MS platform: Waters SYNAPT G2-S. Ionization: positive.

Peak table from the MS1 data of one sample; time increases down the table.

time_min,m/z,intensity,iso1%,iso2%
3.21,203.143,5.2e2,-,-
3.27,279.122,1.2e3,-,-
3.27,293.101,8.1e2,-,-
3.35,229.141,2.0e3,-,-
3.35,277.104,1.2e3,-,-
3.35,301.117,8.3e2,-,-
3.35,197.130,7.6e2,-,-
3.35,471.182,7.3e2,-,-
3.35,179.066,6.9e2,-,-
3.35,259.097,6.3e2,-,-
3.35,209.928,3.6e2,-,-
3.35,303.072,3.4e2,-,-
3.41,239.126,2.1e3,-,-
3.41,263.127,1.4e3,-,-
3.41,449.177,1.3e3,-,-
3.41,233.154,8.7e2,-,-
3.41,243.121,8.0e2,-,-
3.41,231.062,7.2e2,-,-
3.41,295.188,5.8e2,-,-
3.41,467.156,5.6e2,-,-
3.47,253.180,1.6e3,-,-
3.47,125.096,1.1e3,-,-
3.47,448.254,9.9e2,-,-
3.47,305.136,4.3e2,-,-
3.55,309.169,8.1e2,-,-
3.55,321.167,4.1e2,-,-
3.55,245.153,2.7e2,-,-
3.55,113.941,2.0e2,-,-
3.60,272.185,2.1e3,-,-
3.60,401.115,1.8e3,-,-
3.60,386.150,1.7e3,-,-
3.60,429.173,1.6e3,-,-
3.60,267.157,1.5e3,-,-
3.60,394.196,1.3e3,-,-
3.60,376.269,1.2e3,-,-
3.60,136.932,8.1e2,-,-
3.60,187.148,2.9e2,-,-
3.60,282.222,2.2e2,-,-
3.68,316.212,2.1e3,-,-
3.68,209.154,1.9e3,-,-
3.68,203.107,1.6e3,-,-
3.68,221.116,1.2e3,-,-
3.68,213.023,1.2e3,-,-
3.68,193.049,8.2e2,-,-
3.68,165.128,5.8e2,-,-
3.68,201.956,4.7e2,-,-
3.74,165.055,1.9e3,-,-
3.74,471.220,1.4e3,-,-
3.74,401.142,1.2e3,-,-
3.74,167.107,1.1e3,-,-
3.74,477.136,9.7e2,-,-
3.74,211.131,9.3e2,-,-
3.74,507.241,8.1e2,-,-
3.74,225.149,3.5e2,-,-
3.74,152.987,3.1e2,-,-
3.74,232.987,2.8e2,-,-
3.74,261.129,2.5e2,-,-
3.82,263.090,2.1e3,-,-
3.82,269.137,1.9e3,-,-
3.82,497.125,1.5e3,-,-
3.82,269.190,1.1e3,-,-
3.82,379.134,8.9e2,-,-
3.82,109.065,6.3e2,-,-
3.82,273.112,5.0e2,-,-
3.82,129.070,2.9e2,-,-
3.88,421.112,2.0e3,-,-
3.88,423.127,1.5e3,-,-
3.88,223.096,1.3e3,-,-
3.88,405.116,1.0e3,-,-
3.88,277.142,7.4e2,-,-
3.88,141.019,4.9e2,-,-
3.93,199.181,2.0e3,-,-
3.93,191.144,1.6e3,-,-
3.93,425.178,8.5e2,-,-
3.93,407.168,7.5e2,-,-
3.93,454.210,6.7e2,-,-
3.93,269.133,5.5e2,-,-
3.93,237.936,4.9e2,-,-
4.01,209.939,4.9e2,-,-
4.01,103.956,1.9e2,-,-
4.07,399.161,1.3e3,-,-
4.07,318.227,6.5e2,-,-
4.07,110.009,4.0e2,-,-
4.15,161.060,2.1e3,-,-
4.15,423.124,1.6e3,26,-
4.15,182.058,1.2e3,-,-
4.15,211.093,1.2e3,-,-
4.15,523.253,1.2e3,-,-
4.15,303.086,1.2e3,-,-
4.15,281.101,9.8e2,-,-
4.15,133.065,9.7e2,-,-
4.15,158.962,7.7e2,-,-
4.21,409.183,2.0e3,-,-
4.21,221.116,1.8e3,-,-
4.21,431.135,7.5e2,-,-
4.21,102.014,5.2e2,-,-
4.21,125.060,3.9e2,-,-
4.29,413.141,1.8e3,-,-
4.29,355.172,1.6e3,-,-
4.29,344.244,1.6e3,-,-
